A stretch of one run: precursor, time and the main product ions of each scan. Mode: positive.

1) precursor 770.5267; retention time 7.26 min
+++ [>50%]: 770.526 | + [<15%]: 157.094, 685.442, 686.442, 687.445, 706.795, 707.145, 712.141, 712.470, 716.817, 717.142, 721.484, 721.818, 722.153, 722.485, 727.489, 729.485, 729.980, 730.228, 741.160, 741.495, 741.823, 742.507, 750.838, 751.163, 751.508, 766.814, 767.029, 767.138, 767.480

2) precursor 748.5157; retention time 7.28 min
+++ [>50%]: 748.515 | + [<15%]: 157.094, 746.497

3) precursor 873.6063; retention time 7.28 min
+++ [>50%]: 873.607 | + [<15%]: 117.057, 175.107, 748.514, 749.017, 749.517, 770.526, 818.884, 819.219, 819.551, 819.882, 843.574, 844.077, 844.585, 845.088, 845.590, 846.088, 852.902, 853.235, 853.578, 853.905, 854.594, 854.841, 855.094, 855.345, 855.596, 869.857, 870.114

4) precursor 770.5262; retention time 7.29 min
+++ [>50%]: 770.526 | + [<15%]: 157.092, 685.439, 686.440, 687.441, 706.803, 707.134, 707.472, 712.143, 712.474, 712.809, 716.808, 717.148, 717.486, 721.487, 721.817, 722.153, 722.487, 722.818, 729.484, 740.833, 741.495, 746.496, 748.519, 750.836, 751.165, 751.504, 751.830, 766.802, 767.020, 767.142, 767.478, 767.721, 767.812, 767.968, 768.152

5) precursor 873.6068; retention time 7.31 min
+++ [>50%]: 873.607 | + [<15%]: 117.057, 175.108, 748.516, 749.018, 749.521, 750.025, 777.533, 818.884, 819.218, 819.552, 819.886, 820.223, 843.576, 844.077, 844.587, 845.089, 845.589, 852.906, 853.242, 853.575, 854.591, 854.845, 855.093, 855.343, 869.609, 869.858, 870.107

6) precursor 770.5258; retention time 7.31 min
+++ [>50%]: 770.524 | + [<15%]: 99.044, 157.094, 685.437, 686.445, 687.451, 687.799, 706.807, 707.135, 707.465, 712.141, 712.473, 712.810, 717.144, 717.482, 721.482, 721.819, 722.149, 722.482, 726.819, 729.481, 729.735, 741.160, 741.500, 746.165, 746.498, 750.840, 751.161, 755.847, 766.809, 767.140, 767.483, 767.824, 767.983, 768.478

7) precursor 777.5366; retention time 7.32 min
+++ [>50%]: 777.537 | ++ [15-50%]: 748.515, 749.017 | + [<15%]: 157.093, 721.484, 721.818, 722.154, 749.519, 750.019, 755.508, 755.842, 756.179, 774.856, 775.193, 775.520, 775.851

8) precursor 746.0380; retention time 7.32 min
+++ [>50%]: 157.094, 721.822, 742.516, 743.018 | ++ [15-50%]: 99.044, 206.117, 215.142, 429.275, 687.460, 687.795, 721.483, 722.156, 722.487, 727.490, 727.995, 743.518, 744.012, 744.242, 744.489 | + [<15%]: 177.092, 371.232, 688.132

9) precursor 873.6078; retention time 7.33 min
+++ [>50%]: 873.607 | + [<15%]: 117.056, 175.107, 748.515, 749.019, 749.521, 818.885, 819.219, 819.551, 819.884, 837.077, 843.576, 844.587, 845.088, 845.590, 852.902, 853.237, 853.582, 854.847, 855.092, 855.347, 869.602, 869.860

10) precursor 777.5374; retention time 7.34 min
+++ [>50%]: 777.537 | ++ [15-50%]: 748.516, 749.017 | + [<15%]: 157.094, 721.482, 721.818, 722.151, 749.520, 750.020, 755.509, 755.841, 756.179, 774.855, 775.194, 775.519, 775.851

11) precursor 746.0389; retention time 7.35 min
+++ [>50%]: 157.094, 721.483, 721.819, 742.515, 743.016 | ++ [15-50%]: 99.044, 206.117, 215.143, 429.277, 687.796, 722.154, 727.490, 727.994, 743.516, 744.002, 744.243, 744.495 | + [<15%]: 683.125, 688.129, 722.486

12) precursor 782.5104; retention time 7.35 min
+++ [>50%]: 748.516, 749.017, 779.042 | ++ [15-50%]: 749.520, 750.021, 778.541, 779.543 | + [<15%]: 721.486, 721.819, 722.152, 750.521, 755.507, 755.844, 756.177, 756.514, 778.041, 780.047, 780.531

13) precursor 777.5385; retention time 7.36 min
+++ [>50%]: 777.538 | + [<15%]: 157.094, 721.486, 721.819, 722.158, 748.516, 749.019, 749.520, 750.019, 755.508, 755.842, 756.178, 756.512, 774.854, 775.191, 775.518, 775.855

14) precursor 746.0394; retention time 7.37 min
+++ [>50%]: 157.094, 721.486, 721.819, 742.512, 743.018, 743.519, 744.492 | ++ [15-50%]: 99.044, 177.092, 215.142, 429.275, 687.463, 687.799, 688.137, 697.465, 722.155, 722.493, 727.489, 727.991, 742.805, 743.986, 744.243

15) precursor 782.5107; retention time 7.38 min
+++ [>50%]: 748.515, 749.018, 778.542, 779.042 | ++ [15-50%]: 749.520, 779.542 | + [<15%]: 721.485, 721.817, 722.154, 750.021, 750.524, 755.509, 755.847, 756.176, 756.512, 756.844, 778.041, 779.853, 780.045, 780.185, 780.541

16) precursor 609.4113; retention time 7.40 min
+++ [>50%]: 609.412 | + [<15%]: 104.957, 175.106, 184.864, 186.968, 228.962, 389.237, 565.563, 589.392, 590.064, 590.397, 590.733, 591.066, 605.393, 606.069, 606.394

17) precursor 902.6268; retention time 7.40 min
+++ [>50%]: 902.628 | ++ [15-50%]: 873.607, 874.109 | + [<15%]: 175.107, 749.016, 777.540, 778.037, 778.547, 789.870, 790.200, 804.547, 821.568, 822.064, 838.235, 838.564, 838.899, 839.236, 852.908, 853.240, 853.580, 853.911, 854.845, 855.347, 855.598, 858.585, 872.594, 873.103, 874.611, 875.115, 875.617, 899.227, 899.583

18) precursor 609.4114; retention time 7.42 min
+++ [>50%]: 609.411 | + [<15%]: 104.956, 175.105, 184.864, 186.972, 214.947, 228.963, 233.156, 409.257, 589.739, 590.063, 590.397, 590.730, 591.056

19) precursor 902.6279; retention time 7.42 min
+++ [>50%]: 902.628 | ++ [15-50%]: 873.607, 874.108 | + [<15%]: 777.538, 778.037, 778.542, 789.533, 789.861, 815.568, 823.890, 838.234, 838.565, 838.901, 839.234, 852.911, 853.247, 853.579, 853.912, 854.848, 855.094, 872.602, 873.104, 874.612, 875.114, 899.950

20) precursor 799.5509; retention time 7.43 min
+++ [>50%]: 799.551 | + [<15%]: 157.093, 687.462, 721.810, 736.161, 736.486, 740.836, 741.163, 741.500, 741.835, 742.165, 746.492, 746.846, 747.163, 755.509, 755.842, 756.178, 756.513, 759.460, 770.176, 770.521, 770.854, 774.860, 775.187, 775.521, 775.858, 776.197, 780.515, 795.534, 795.861, 796.015, 796.162, 796.506, 796.847, 796.999, 797.514

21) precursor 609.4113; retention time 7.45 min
+++ [>50%]: 609.411 | + [<15%]: 104.956, 175.107, 184.866, 447.286, 590.061, 590.400, 590.730, 591.069

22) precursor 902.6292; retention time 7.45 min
+++ [>50%]: 902.629 | ++ [15-50%]: 873.608 | + [<15%]: 117.058, 175.107, 777.538, 778.042, 778.538, 779.042, 789.866, 790.196, 823.561, 823.890, 838.232, 838.568, 838.898, 839.235, 843.232, 843.569, 852.918, 853.244, 853.584, 854.595, 854.841, 855.093, 855.345, 857.922, 858.585, 872.256, 872.593, 872.930, 873.109, 874.111, 874.611, 875.112, 899.242, 899.568

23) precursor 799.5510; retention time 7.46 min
+++ [>50%]: 799.551 | + [<15%]: 157.093, 177.094, 233.155, 736.153, 736.492, 740.837, 741.170, 741.504, 741.837, 742.176, 746.164, 746.504, 751.170, 755.510, 755.846, 756.181, 756.516, 758.750, 770.185, 770.522, 771.176, 771.529, 774.853, 775.190, 775.523, 775.862, 776.194, 780.767, 780.854, 795.543, 795.861, 796.171, 796.501, 796.846, 797.494

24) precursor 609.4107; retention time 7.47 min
+++ [>50%]: 609.411 | + [<15%]: 186.098, 186.970, 590.065, 590.398, 590.730

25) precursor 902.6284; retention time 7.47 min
+++ [>50%]: 902.628 | + [<15%]: 117.057, 777.537, 778.037, 778.545, 779.039, 789.535, 807.056, 807.559, 808.058, 822.567, 823.558, 838.231, 838.566, 838.898, 839.233, 839.565, 842.903, 843.236, 843.568, 853.243, 853.581, 854.598, 854.846, 855.094, 857.913, 865.595, 872.258, 872.597, 872.918, 873.107, 873.607, 874.107, 874.604, 899.235, 899.564

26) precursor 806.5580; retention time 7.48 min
+++ [>50%]: 806.559 | ++ [15-50%]: 777.537, 778.038 | + [<15%]: 157.094, 755.505, 755.840, 756.181, 756.517, 771.536, 775.523, 775.856, 778.541, 779.042, 789.534, 789.861, 804.206, 804.540, 804.874

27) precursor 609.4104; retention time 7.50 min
+++ [>50%]: 609.410 | + [<15%]: 590.061, 590.402

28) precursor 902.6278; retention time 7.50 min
+++ [>50%]: 902.628 | + [<15%]: 117.057, 186.099, 233.155, 777.537, 778.038, 778.540, 789.532, 789.870, 806.557, 807.059, 807.559, 823.562, 823.888, 824.221, 838.235, 838.564, 838.901, 839.228, 842.903, 843.237, 843.574, 843.901, 854.843, 855.092, 855.346, 855.599, 857.576, 865.593, 866.101, 872.594, 872.923, 873.606, 874.106, 874.610, 899.241

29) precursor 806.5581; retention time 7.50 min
+++ [>50%]: 806.558 | ++ [15-50%]: 777.535, 778.037 | + [<15%]: 157.095, 751.170, 760.182, 760.845, 775.529, 775.864, 778.540, 779.043, 789.530, 789.872, 790.198, 804.207, 804.542, 804.875

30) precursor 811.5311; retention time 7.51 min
+++ [>50%]: 777.536, 778.038, 778.539, 807.560, 808.063 | ++ [15-50%]: 779.040, 808.565, 808.879, 809.213, 809.546, 809.879 | + [<15%]: 755.507, 755.844, 756.181, 779.540, 789.531, 789.865, 790.200, 790.535, 807.056, 809.063

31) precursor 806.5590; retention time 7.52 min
+++ [>50%]: 806.558 | + [<15%]: 157.094, 750.839, 755.509, 755.840, 772.036, 775.185, 775.523, 775.859, 777.537, 778.039, 778.542, 779.036, 780.522, 789.534, 789.867, 790.205, 804.207, 804.540, 804.875

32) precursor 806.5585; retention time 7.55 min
+++ [>50%]: 806.559 | + [<15%]: 157.094, 775.190, 775.525, 775.859, 777.539, 778.040, 778.543, 780.524, 789.525, 789.863, 804.207, 804.541, 804.873

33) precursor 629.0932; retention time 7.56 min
+++ [>50%]: 629.093 | ++ [15-50%]: 609.745 | + [<15%]: 117.057, 186.974, 389.244, 447.290, 608.732, 609.071, 609.411, 610.080, 610.412, 610.747, 627.409

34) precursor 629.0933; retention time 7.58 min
+++ [>50%]: 629.093 | + [<15%]: 117.058, 175.105, 186.099, 186.971, 389.246, 447.287, 608.731, 609.076, 609.410, 609.744, 610.080, 610.410, 610.746, 627.411

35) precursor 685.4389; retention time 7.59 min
+++ [>50%]: 685.437 | + [<15%]: 104.957, 176.041, 184.865, 519.256, 520.262, 609.412, 609.751, 610.083, 624.084, 628.417, 628.758, 629.094, 629.427, 629.758, 638.423, 657.440, 658.117, 658.446, 658.782, 659.118, 660.094, 660.422, 660.759, 682.116, 682.449, 682.677, 682.788, 683.120, 683.423, 683.468

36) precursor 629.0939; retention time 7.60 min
+++ [>50%]: 629.093 | + [<15%]: 608.739, 609.075, 609.412, 609.745, 610.082, 610.415, 627.418

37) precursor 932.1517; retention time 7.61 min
+++ [>50%]: 932.151 | ++ [15-50%]: 902.627, 903.130 | + [<15%]: 186.098, 233.156, 806.558, 807.060, 807.562, 808.063, 809.548, 823.896, 824.221, 843.228, 851.600, 857.577, 857.909, 858.245, 872.254, 872.592, 872.922, 873.257, 873.587, 876.929, 877.263, 877.597, 877.924, 895.121, 901.625, 902.125, 903.632, 904.135, 906.276, 906.613, 906.944, 907.279, 930.642

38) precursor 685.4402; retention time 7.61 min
+++ [>50%]: 685.438 | + [<15%]: 104.956, 186.971, 519.258, 520.257, 609.412, 609.751, 610.082, 628.084, 628.414, 628.756, 629.092, 629.425, 629.755, 643.432, 647.364, 657.447, 658.109, 658.444, 658.780, 660.095, 660.428, 660.762, 661.432, 662.776, 667.438, 682.119, 682.451, 682.793, 682.947, 683.127, 683.454

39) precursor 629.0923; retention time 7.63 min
+++ [>50%]: 629.092 | + [<15%]: 104.957, 117.057, 389.241, 438.281, 447.289, 609.410, 609.746, 610.079, 610.417, 610.746, 627.413

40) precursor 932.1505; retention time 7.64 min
+++ [>50%]: 932.149 | ++ [15-50%]: 902.627 | + [<15%]: 117.057, 175.105, 233.152, 806.559, 807.060, 807.559, 808.059, 809.547, 823.555, 857.583, 857.906, 858.242, 872.253, 872.583, 872.924, 873.261, 873.591, 876.925, 877.260, 877.595, 877.930, 887.602, 894.611, 901.611, 902.128, 903.128, 903.631, 904.130, 906.279, 906.609, 906.946, 907.282, 907.616, 930.640

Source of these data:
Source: Paenibacillus
Instrument: impact HD
Preparation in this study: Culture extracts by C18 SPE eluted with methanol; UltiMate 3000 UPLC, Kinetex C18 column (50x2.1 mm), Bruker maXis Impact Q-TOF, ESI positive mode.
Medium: Nutrient Broth
Material: bacterial culture extract
Treatment: no additive
Time: 96 h
Data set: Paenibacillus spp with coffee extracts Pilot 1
